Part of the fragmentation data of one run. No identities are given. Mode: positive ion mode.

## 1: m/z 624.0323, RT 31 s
mass/charge|int
393.9695|45
413.9762|29
415.9709|25
455.9861|29
475.9933|36
477.9872|71
540.0059|127
558.0161|49
622.0289|999
624.0325|27

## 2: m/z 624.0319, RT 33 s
mass/charge|int
393.9700|27
413.9748|25
455.9854|25
475.9917|29
477.9881|45
540.0045|110
558.0141|37
622.0288|999
624.0311|21

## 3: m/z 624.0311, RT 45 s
mass/charge|int
393.9687|26
455.9858|29
475.9922|27
477.9877|52
540.0043|120
558.0149|40
622.0291|999
624.0305|22

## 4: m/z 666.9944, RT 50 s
mass/charge|int
99.9991|41
139.0726|34
246.9774|34
260.9488|46
289.9365|41
289.9974|40
291.9029|34
349.2183|51
351.9539|53
358.7133|42
361.9813|36
374.1340|34
377.3783|35
383.9713|36
395.9785|38
413.9759|43
455.9824|62
475.9912|57
485.5384|37
494.9745|37
530.6922|38
540.0063|132
599.3315|34
603.0209|39
621.3664|41
622.0250|999
622.1561|39
623.0244|108

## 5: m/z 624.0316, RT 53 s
mass/charge|int
393.9685|35
455.9856|24
475.9919|31
477.9868|48
540.0044|116
558.0145|41
622.0287|999

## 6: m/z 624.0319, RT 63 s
mass/charge|int
331.9524|21
393.9687|29
413.9753|22
455.9858|26
475.9923|30
477.9883|47
540.0045|116
558.0145|34
622.0285|999
624.0301|22

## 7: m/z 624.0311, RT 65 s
mass/charge|int
393.9683|27
455.9858|24
475.9915|29
477.9873|40
540.0036|100
558.0137|41
622.0290|999
624.0311|22

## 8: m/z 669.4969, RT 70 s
mass/charge|int
100.9755|74
123.9984|64
157.0771|60
203.1065|75
283.0997|72
288.9321|64
290.0414|56
313.9051|68
331.2071|64
332.9276|58
348.1975|63
355.9628|61
408.0181|62
413.9769|65
465.5481|66
472.8288|56
477.9809|73
516.9308|63
520.0040|99
521.2512|58
540.0005|161
541.0128|87
550.0614|56
558.0228|90
602.0345|66
622.0258|999
623.0240|329
624.0358|107

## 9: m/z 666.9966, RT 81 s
mass/charge|int
98.9860|65
159.1090|50
177.0384|50
244.1243|60
245.1845|49
249.8943|70
250.1080|61
301.1548|59
302.1352|54
307.0648|51
319.1958|51
325.9036|59
337.0934|53
341.1590|59
353.1445|59
370.1461|59
388.7223|60
414.4434|68
421.0493|55
458.2586|52
474.3518|83
475.9899|62
539.9992|111
558.0999|51
576.5687|70
582.4832|53
622.0266|999
623.0337|307

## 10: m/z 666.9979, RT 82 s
mass/charge|int
167.1205|58
198.0142|60
199.1402|54
234.1167|53
274.9057|62
302.6781|59
331.1999|53
352.0098|53
392.7299|60
395.9509|55
408.0382|55
415.1558|51
419.0082|57
455.9961|89
457.9835|58
459.1541|56
464.9779|61
471.0952|60
475.9807|56
477.1957|53
477.9911|81
504.2380|59
539.5759|55
540.0013|93
558.0186|113
622.0258|999
623.0248|149
624.0166|87

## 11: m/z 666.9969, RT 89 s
mass/charge|int
129.1063|108
201.1199|87
211.1881|124
213.0902|103
217.1191|87
239.1281|111
249.0999|90
267.9795|88
275.1662|123
277.0621|93
297.9279|88
319.0928|112
331.1819|90
363.1960|90
364.1968|91
377.0770|93
387.6727|99
390.0245|100
420.2299|90
447.0450|97
466.1918|105
499.0249|93
540.0042|148
555.6955|118
558.0169|112
569.7162|100
622.0262|999
623.0315|145

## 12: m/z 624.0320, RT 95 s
mass/charge|int
393.9690|38
455.9854|24
475.9920|30
477.9881|45
540.0044|117
558.0135|43
622.0288|999

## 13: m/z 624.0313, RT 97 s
mass/charge|int
393.9689|26
455.9853|23
475.9929|29
477.9880|42
540.0042|111
558.0153|32
622.0290|999
624.0308|23

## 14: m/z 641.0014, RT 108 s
mass/charge|int
129.1012|550
141.0958|449
142.1248|457
152.9785|410
159.0764|395
162.0966|449
177.0516|441
213.1714|527
215.1436|503
233.0443|465
240.8463|472
255.1026|488
285.7312|434
303.9137|418
325.0930|418
327.2038|441
331.2252|465
343.2524|488
345.1886|457
351.0893|441
358.0773|472
360.1378|472
384.2362|418
403.1942|395
493.2867|503
519.9949|527
558.0200|480
602.0175|999

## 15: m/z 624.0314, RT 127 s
mass/charge|int
393.9688|32
415.9705|20
455.9849|30
475.9904|32
477.9877|47
540.0045|118
558.0148|39
622.0285|999
624.0316|20

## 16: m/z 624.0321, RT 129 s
mass/charge|int
393.9691|29
415.9715|20
455.9853|21
475.9931|27
477.9874|46
540.0046|113
558.0128|35
622.0289|999
624.0303|21

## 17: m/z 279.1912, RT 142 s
mass/charge|int
95.0838|87
109.1015|77
111.0776|74
121.0272|159
133.1010|88
143.8934|91
144.1224|102
145.1025|94
149.0234|999
150.0306|90
151.0707|75
151.1111|170
155.9929|91
165.1580|82
167.0820|80
168.1371|80
175.1472|127
190.1642|80
191.0833|77
192.1564|102
197.1008|87
219.1743|99
220.2498|93
232.0078|94
263.1317|90
263.2080|90
277.2144|83
277.2542|75

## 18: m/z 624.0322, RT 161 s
mass/charge|int
327.2278|43
393.9695|28
455.9856|27
475.9913|33
477.9870|49
540.0048|116
558.0151|41
622.0287|999
624.0319|24

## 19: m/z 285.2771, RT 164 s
mass/charge|int
105.0683|586
119.0853|725
121.1019|480
123.1146|504
133.0996|428
135.1185|341
137.1477|327
142.0750|346
143.0811|485
156.0861|394
159.1154|418
163.1102|336
172.1192|442
173.1299|999
180.8031|403
185.0953|471
187.1556|576
188.0835|365
189.1235|591
198.1344|456
202.1698|389
213.1649|884
215.1815|500
227.1826|341
241.1980|356
247.2147|379
259.2006|471
269.2226|682

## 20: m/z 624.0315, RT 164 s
mass/charge|int
393.9698|31
455.9851|22
475.9915|26
477.9864|51
540.0036|105
558.0138|41
622.0283|999
624.0306|23

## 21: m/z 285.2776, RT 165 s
mass/charge|int
107.0857|429
109.0982|656
119.0851|812
121.1010|681
131.0823|782
133.1012|535
135.0793|500
135.1153|585
145.0964|469
149.1351|661
159.0779|490
160.1234|504
161.1312|439
163.1103|485
173.0965|590
183.1178|474
185.1265|449
186.0969|737
187.1079|474
199.1120|515
201.1604|479
213.1235|999
213.1593|439
243.1711|419
257.1925|601
270.2389|444
283.2041|888
285.2793|530

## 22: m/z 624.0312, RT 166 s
mass/charge|int
393.9688|32
413.9746|20
455.9843|21
475.9919|27
477.9869|52
540.0035|129
558.0137|42
622.0282|999
624.0316|23

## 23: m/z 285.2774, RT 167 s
mass/charge|int
105.0701|630
107.0850|885
119.0846|443
121.1012|999
123.0788|584
135.0772|803
135.1200|616
145.0995|684
147.1150|830
148.1228|411
149.0963|557
156.0907|493
157.0991|579
159.0771|433
159.1104|411
161.0961|648
161.1280|484
163.1110|474
173.0934|415
173.1318|415
181.0961|447
189.1259|456
201.1239|780
215.1421|502
217.1570|712
268.1790|639
269.2183|589
283.2071|931

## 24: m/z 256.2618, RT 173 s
mass/charge|int
93.0747|42
97.1024|60
102.0893|43
114.0870|49
116.0337|42
116.1044|114
119.0833|48
120.0853|52
121.1027|52
131.0664|43
131.0823|40
131.1256|45
144.1335|46
147.1133|51
155.0861|47
158.1550|51
167.0762|41
169.1022|41
172.1244|43
172.1704|42
185.1291|47
186.0336|45
186.1827|45
189.0961|41
240.1248|42
254.0900|41
254.1883|46
256.2614|999

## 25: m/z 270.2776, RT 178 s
mass/charge|int
103.0554|359
109.1003|344
119.0824|713
121.1006|398
131.0851|534
133.0986|597
135.0795|592
135.1139|616
145.1004|722
159.1139|747
161.0996|422
161.1306|539
162.1016|340
163.1115|611
175.1095|519
187.1117|325
188.1232|388
189.1235|417
198.1484|325
201.1643|752
203.1468|369
212.1249|359
215.1449|562
245.2262|388
253.1727|369
255.2077|592
258.1945|999
270.2771|553

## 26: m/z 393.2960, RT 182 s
mass/charge|int
113.0598|27
114.0935|38
122.0319|33
149.0226|999
150.0254|191
151.0647|31
162.0637|29
162.1321|30
177.1628|27
185.0077|31
190.1063|38
199.8450|31
212.1483|34
229.1587|31
237.1619|39
247.9593|35
253.1982|32
274.0792|29
279.1737|34
281.1735|59
323.2071|27
323.2583|36
351.2011|38
351.2533|30
355.2207|27
358.1151|33
379.3077|32
391.1559|33

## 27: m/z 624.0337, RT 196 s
mass/charge|int
331.9513|21
393.9708|34
413.9751|24
455.9868|26
475.9929|28
477.9883|52
540.0053|121
541.0081|23
558.0150|40
622.0284|999
624.0342|22

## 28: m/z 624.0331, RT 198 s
mass/charge|int
393.9706|38
413.9756|28
415.9736|24
455.9869|26
475.9933|30
477.9882|55
540.0048|133
541.0052|23
558.0146|51
622.0287|999
624.0329|27

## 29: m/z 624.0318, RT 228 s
mass/charge|int
393.9686|32
413.9764|21
455.9858|32
475.9930|33
477.9886|56
540.0049|129
558.0153|41
622.0289|999
624.0331|21

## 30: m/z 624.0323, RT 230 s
mass/charge|int
393.9694|24
413.9758|22
415.9707|21
455.9852|23
475.9921|28
477.9885|52
540.0060|117
558.0145|47
622.0295|999
624.0324|22

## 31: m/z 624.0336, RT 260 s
mass/charge|int
393.9701|32
455.9860|31
475.9925|31
477.9876|51
540.0046|119
558.0133|41
622.0283|999

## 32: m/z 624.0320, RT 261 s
mass/charge|int
393.9698|30
415.9720|21
455.9874|25
475.9912|26
477.9878|51
540.0046|124
558.0139|46
622.0290|999
624.0291|21

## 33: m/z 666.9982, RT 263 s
mass/charge|int
118.9944|67
157.1344|64
164.0333|84
203.1065|62
213.0844|63
230.1675|77
231.0459|64
245.0600|61
251.1118|68
270.9258|64
290.9325|65
311.1501|74
339.2171|68
367.1616|71
379.0793|64
399.8763|61
419.2077|82
425.0232|77
458.9753|71
470.7565|106
477.9767|92
530.4817|71
540.0115|110
540.9944|86
602.0141|113
621.6280|70
622.0264|999
623.0212|265

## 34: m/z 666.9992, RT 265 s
mass/charge|int
110.0763|94
129.1016|213
136.0777|72
139.0491|77
171.1168|81
207.0804|78
247.9060|75
272.9952|76
288.1488|79
331.8151|79
335.1910|88
361.4063|78
370.9152|84
393.1752|89
435.9146|90
454.1885|82
476.8831|76
486.9147|73
497.2281|73
519.6052|87
539.9962|132
551.3629|96
558.3111|77
602.1573|100
604.9066|83
622.0279|999
623.0286|148
624.0415|73

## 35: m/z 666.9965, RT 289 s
mass/charge|int
153.0992|56
256.1705|57
267.0951|65
274.9255|62
289.9638|60
290.0042|54
291.1834|54
292.9872|58
295.1005|56
299.0508|56
314.1904|58
331.9491|57
353.9555|62
379.1528|61
386.1790|57
408.0623|64
424.3472|60
477.4432|65
477.9808|73
478.2558|82
536.1738|59
540.0048|112
582.1713|58
602.0229|127
622.0271|999
622.1450|65
623.0259|159
666.9954|63

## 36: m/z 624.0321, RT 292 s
mass/charge|int
393.9691|28
455.9861|24
475.9917|24
477.9874|54
540.0046|113
558.0142|37
622.0288|999
624.0322|24

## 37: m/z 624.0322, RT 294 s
mass/charge|int
393.9691|29
455.9853|23
475.9915|25
477.9873|46
540.0042|106
558.0143|41
622.0294|999
624.0311|23

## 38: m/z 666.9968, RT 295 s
mass/charge|int
120.0811|51
129.1010|54
147.0804|66
196.0305|51
212.9133|67
242.1190|57
268.9970|73
289.0456|49
351.0968|64
435.1412|54
452.8298|49
477.9793|77
478.0103|69
504.3542|49
540.0014|123
558.0107|85
558.1563|60
568.4171|54
582.0258|60
602.0236|117
610.9448|50
621.9453|51
622.0258|999
622.2378|48
623.0316|185
624.0312|111
638.1555|48
638.9943|67

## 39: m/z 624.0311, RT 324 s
mass/charge|int
393.9687|27
455.9852|26
475.9915|26
477.9874|39
540.0043|105
558.0139|33
622.0286|999
624.0305|21

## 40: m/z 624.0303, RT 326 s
mass/charge|int
393.9694|25
475.9922|24
477.9882|44
540.0049|113
558.0151|35
622.0292|999

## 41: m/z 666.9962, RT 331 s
mass/charge|int
91.0550|83
98.0586|84
136.0753|83
159.0739|79
192.1122|88
201.1170|82
207.0860|95
248.0875|107
267.1210|91
267.9501|106
291.9504|86
299.1538|91
302.1869|80
322.1893|96
377.9460|80
380.1015|98
398.1847|86
415.1760|88
506.8658|80
520.1399|100
533.3008|84
539.9985|125
540.0350|94
602.0204|80
609.2751|99
622.0267|999
623.0308|225
637.3218|87

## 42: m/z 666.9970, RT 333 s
mass/charge|int
145.0688|88
157.1120|89
203.0696|78
244.0838|84
265.1236|75
274.9914|79
280.1708|75
293.2391|93
334.9399|85
336.0613|81
354.1836|85
366.8873|78
369.1333|78
377.7065|94
383.0526|79
384.9768|75
464.3822|89
476.0240|83
489.3389|80
523.8776|89
540.0037|98
546.3521|81
553.0864|95
597.2020|83
618.3068|98
622.0253|999
622.3665|78
623.0246|285

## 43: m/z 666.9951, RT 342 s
mass/charge|int
143.0885|80
145.0927|79
158.1101|69
186.1286|73
201.0324|72
229.1552|68
246.9898|83
254.1478|73
269.1292|105
271.0893|78
284.1843|78
292.9157|94
316.0852|68
316.9481|69
341.2298|68
383.1069|84
395.9626|74
415.9702|72
431.0435|69
439.1659|73
475.9718|71
484.2427|71
540.0084|89
540.2640|72
595.6581|71
622.0251|999
623.0211|150
664.6154|77

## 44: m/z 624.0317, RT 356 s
mass/charge|int
393.9695|32
413.9749|20
455.9850|25
475.9915|27
477.9882|43
540.0049|119
558.0148|41
622.0292|999
624.0317|25

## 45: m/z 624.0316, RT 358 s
mass/charge|int
393.9699|34
455.9861|24
475.9930|29
477.9888|52
540.0049|112
558.0139|46
622.0292|999
624.0332|21

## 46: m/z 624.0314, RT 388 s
mass/charge|int
393.9689|31
413.9759|22
455.9862|24
475.9933|32
477.9872|50
540.0049|123
558.0146|34
622.0294|999
624.0306|25

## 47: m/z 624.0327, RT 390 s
mass/charge|int
393.9695|29
413.9750|23
415.9712|22
455.9866|31
475.9916|32
477.9879|57
540.0048|122
558.0153|39
622.0291|999

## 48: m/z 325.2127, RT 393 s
mass/charge|int
105.0731|82
107.0444|87
107.0876|90
109.1005|155
117.0984|79
119.0856|90
121.9552|91
123.1160|80
143.0696|97
148.1134|91
149.0195|82
151.1087|91
156.1419|84
161.1322|80
193.1911|101
199.1124|79
210.1284|111
225.1650|110
231.1790|102
232.1835|99
238.1362|82
253.1826|82
256.2641|99
280.1711|85
285.1635|91
285.2735|99
323.1914|201
325.2124|999

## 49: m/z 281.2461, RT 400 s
mass/charge|int
91.0514|56
108.0884|66
111.0798|59
115.0553|56
119.0618|80
119.0835|64
121.0284|98
122.0320|59
122.1045|58
135.1133|92
139.1126|63
140.0567|64
147.1136|93
149.0218|999
149.0649|60
150.0258|210
151.0290|106
152.0534|63
153.0764|76
160.0835|55
163.1444|95
166.9254|56
177.1632|56
212.2672|61
239.1413|63
264.2604|57
265.1951|59
265.2566|64

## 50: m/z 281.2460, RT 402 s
mass/charge|int
107.0815|53
109.1047|50
115.0575|54
119.0813|47
121.0990|153
122.0254|51
125.0955|55
129.0559|51
131.0826|50
149.0228|999
149.1287|90
150.0267|199
152.0593|57
153.1633|55
155.0838|91
159.1106|61
166.0764|49
168.1346|55
175.1105|46
182.1101|52
197.1371|48
201.1229|57
213.1600|49
221.1318|48
245.2252|54
246.2316|50
252.1526|47
265.2544|50

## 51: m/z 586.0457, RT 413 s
mass/charge|int
107.0628|144
159.0162|172
173.0777|139
182.9665|154
271.2060|161
279.1370|135
286.2186|151
287.2413|161
297.0671|135
301.1421|161
303.1206|149
312.2169|135
325.2148|132
331.9490|144
333.2649|139
353.2191|135
371.9593|144
393.1829|156
434.1028|151
455.9937|406
475.9886|257
477.9862|163
494.0043|135
495.9832|177
523.7820|177
558.0126|999
560.0283|139
586.0504|413

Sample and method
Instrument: maXis
Study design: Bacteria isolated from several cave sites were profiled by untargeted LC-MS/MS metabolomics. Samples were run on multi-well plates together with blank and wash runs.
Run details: run type: blank
Study: Cave Bacteria Metabolic Profiling
Tags: Cave Bacteria
